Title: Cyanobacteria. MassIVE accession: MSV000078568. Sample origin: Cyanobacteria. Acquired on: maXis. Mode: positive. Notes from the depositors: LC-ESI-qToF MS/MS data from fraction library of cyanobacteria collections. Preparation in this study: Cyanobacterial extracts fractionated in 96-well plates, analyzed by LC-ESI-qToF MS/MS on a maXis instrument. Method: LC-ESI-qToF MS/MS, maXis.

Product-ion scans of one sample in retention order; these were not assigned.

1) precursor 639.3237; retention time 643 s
dominant (above 40% of base peak): 123.100 158.961 226.950 256.271 283.266 309.292 311.292 311.929 357.199 358.079 362.926 363.930 431.311 437.226 506.848 569.318 570.321 571.043 636.418 637.376 637.443 637.533.

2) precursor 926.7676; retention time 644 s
dominant (above 40% of base peak): 508.579 509.582. intermediate (10-40%): 226.950 270.984 430.908 441.297 462.367 510.856 522.591 566.909 582.872 787.832. minor (below 10%): 228.963 299.872 312.035 509.272 525.407 572.523 615.619 855.861 857.769 924.643.

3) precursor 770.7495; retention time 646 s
dominant (above 40% of base peak): 226.951 498.898 566.887. intermediate (10-40%): 90.975 158.961 162.996 173.075 230.010 294.943 362.932 421.921 430.917 442.344 499.907 518.168 547.486 550.484 575.404 634.885 635.396 767.561 768.531.

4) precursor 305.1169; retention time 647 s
dominant (above 40% of base peak): 212.240 240.266 263.967 303.133.

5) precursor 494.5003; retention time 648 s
dominant (above 40% of base peak): 158.961 226.949. intermediate (10-40%): 135.004 172.115 196.839 227.023 232.132 242.285 242.845 243.283 251.857 301.981 423.287 429.295 430.910 463.275 471.806 475.348 491.286 491.362 492.472 492.539.

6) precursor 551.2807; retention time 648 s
dominant (above 40% of base peak): 481.258 508.543. intermediate (10-40%): 131.166 134.019 134.997 141.053 193.114 223.094 225.183 248.129 256.265 289.260 299.362 317.304 441.317 482.256 505.420 508.597 520.544 537.319 548.855 549.323.

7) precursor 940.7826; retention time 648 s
dominant (above 40% of base peak): 522.595. intermediate (10-40%): 226.953 523.601. minor (below 10%): 158.959 242.926 243.938 265.955 269.971 270.978 273.135 288.336 362.923 383.099 430.920 472.909 498.900 524.608 527.549 557.198 637.865 694.087 804.854.

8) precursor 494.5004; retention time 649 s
dominant (above 40% of base peak): 226.951 492.303 492.545. intermediate (10-40%): 122.097 158.984 222.866 269.027 297.207 320.861 335.222 357.150 381.796 397.795 413.798 425.131 435.378 448.761 455.309 456.312 457.111 491.203 491.282.

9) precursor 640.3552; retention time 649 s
dominant (above 40% of base peak): 137.109 161.099 174.938 226.954 254.186 270.972 298.922 310.925 311.294 327.907 341.307 363.184 365.280 372.852 423.164 430.923 507.144 570.312 591.302 606.398 607.383 637.334.

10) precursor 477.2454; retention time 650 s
dominant (above 40% of base peak): 203.028 226.950 228.267 243.935 245.114 255.075 270.982 273.147 307.186 341.215 347.222 389.175 391.140 394.994 414.973 441.270 444.245 446.302 465.199 474.207 474.465 475.105.

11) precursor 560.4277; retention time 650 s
dominant (above 40% of base peak): 271.016 292.964 352.894 354.897 379.266 557.437 558.374 558.447. intermediate (10-40%): 140.955 171.057 177.113 265.175 283.325 371.825 380.864 422.957 442.278 449.914 529.309 546.535 553.659 558.581.

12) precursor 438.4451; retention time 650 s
dominant (above 40% of base peak): 122.893 124.078 172.110 179.105 207.009 215.248 232.980 242.282 254.873 268.973 287.118 300.135 317.082 352.168 371.162 372.178 372.980 425.239 435.326 435.965 436.260 436.327.

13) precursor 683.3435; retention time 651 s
dominant (above 40% of base peak): 173.080 206.145 226.956 238.153 243.936 252.256 268.943 273.147 301.215 311.305 360.241 361.122 445.258 541.340 613.333 617.370 624.614 631.991 670.438 679.441 680.008 680.460.

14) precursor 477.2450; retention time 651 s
dominant (above 40% of base peak): 474.341 474.459 475.294 475.465. intermediate (10-40%): 135.002 141.160 151.056 172.115 205.152 226.951 270.980 315.101 393.257 407.189 441.266 441.764 460.293 463.100 474.112 474.819 475.093 475.328.

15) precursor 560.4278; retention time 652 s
dominant (above 40% of base peak): 111.113 154.002 226.948 254.294 273.152 293.133 301.096 311.101 347.170 357.146 377.160 418.271 432.916 487.945 528.331 529.327 529.795 556.648 557.440 558.323 558.448 558.843.

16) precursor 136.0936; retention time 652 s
dominant (above 40% of base peak): 121.087. intermediate (10-40%): 106.065 107.070 122.088. minor (below 10%): 108.078 112.014 118.062.

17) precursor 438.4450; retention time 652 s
dominant (above 40% of base peak): 90.983 233.073 298.736 301.174 371.164 435.289. intermediate (10-40%): 226.942 232.199 236.981 268.300 269.984 357.143 399.253 435.217 436.351.

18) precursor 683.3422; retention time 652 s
dominant (above 40% of base peak): 184.892 192.133 214.154 226.947 263.159 269.174 271.130 283.267 295.198 343.122 343.214 354.264 362.862 379.911 410.764 422.248 495.260 497.179 498.900 501.790 510.393 613.328.

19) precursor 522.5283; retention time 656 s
dominant (above 40% of base peak): 270.313 520.575. intermediate (10-40%): 131.070 236.239 239.089 320.861 367.889 381.305 388.847 433.238 435.215 441.302 443.299 455.255 455.313 456.326 456.835 457.242 457.318 506.605 519.125 520.354.

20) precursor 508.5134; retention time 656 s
dominant (above 40% of base peak): 183.102 256.265 256.300 284.324 320.876 422.230 439.141 441.296 442.305 492.548. intermediate (10-40%): 135.006 189.097 200.099 294.944 364.185 371.157 435.228 437.230 474.445 499.340 505.317 506.153.

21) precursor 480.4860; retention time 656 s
dominant (above 40% of base peak): 441.295. intermediate (10-40%): 345.932 413.275 442.302. minor (below 10%): 132.986 150.125 228.093 273.148 283.170 285.336 311.293 313.174 341.741 343.121 365.253 373.174 434.809 443.242 452.256 464.559 478.223 478.754.

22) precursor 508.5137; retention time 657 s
dominant (above 40% of base peak): 256.297 441.295 442.302. intermediate (10-40%): 189.054 226.949 230.111 232.129 232.979 238.901 242.288 257.263 270.312 284.295 304.930 318.791 379.908 381.185 421.215 437.249 471.783 505.835 506.576.

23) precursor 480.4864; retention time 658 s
dominant (above 40% of base peak): 441.296. intermediate (10-40%): 442.296. minor (below 10%): 97.097 107.046 226.941 242.286 254.284 256.290 274.148 315.155 332.796 337.148 379.102 394.203 409.253 423.679 433.347 444.307 477.304 478.230 478.519 478.771.

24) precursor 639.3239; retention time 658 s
dominant (above 40% of base peak): 226.955 300.967 359.239 364.930 432.911 569.316. intermediate (10-40%): 129.988 158.966 163.107 203.178 261.136 274.125 283.264 311.286 336.932 346.784 355.107 367.077 371.167 449.873 636.905 637.356.

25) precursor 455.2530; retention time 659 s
dominant (above 40% of base peak): 452.482 453.485. intermediate (10-40%): 184.891 199.182 226.244 254.942 255.056 257.260 258.280 320.865 323.122 327.313 385.158 386.222 413.270 414.272 415.305 419.248 419.753 438.235 452.555 453.293.

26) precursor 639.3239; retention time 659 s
dominant (above 40% of base peak): 130.145 163.153 203.074 216.935 243.124 247.221 250.063 255.227 265.958 285.269 297.904 420.222 430.935 432.928 435.121 453.167 455.320 515.381 569.314 636.061 636.393 637.085.

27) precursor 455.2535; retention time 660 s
dominant (above 40% of base peak): 315.154 452.481 453.234 453.485. intermediate (10-40%): 102.090 140.081 142.126 175.010 182.967 229.246 230.247 285.313 301.165 316.157 343.173 371.167 412.229 413.292 416.303 419.251 436.479 453.204.

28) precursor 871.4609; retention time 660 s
dominant (above 40% of base peak): 438.502 441.295 455.308 593.272. intermediate (10-40%): 226.950 330.169 430.917 439.503 442.298 443.212 456.317 533.255 534.249 592.266 594.275. minor (below 10%): 158.964 265.958 315.204 433.325 454.513 457.321 596.278.

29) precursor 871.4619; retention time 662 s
dominant (above 40% of base peak): 438.503 441.296 455.312. intermediate (10-40%): 226.950 439.507 442.299 443.313 456.317 533.257 592.267 593.275 594.279. minor (below 10%): 362.925 430.920 440.510 443.225 454.495 534.250 566.889 634.879 702.864 869.570.

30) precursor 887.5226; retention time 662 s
dominant (above 40% of base peak): 455.313 456.311. intermediate (10-40%): 158.964 226.951 362.927 438.504 439.497 457.317 606.285 607.288 608.293 885.583. minor (below 10%): 205.075 265.148 304.983 327.015 394.346 457.285 483.587 816.511 827.518 885.717.
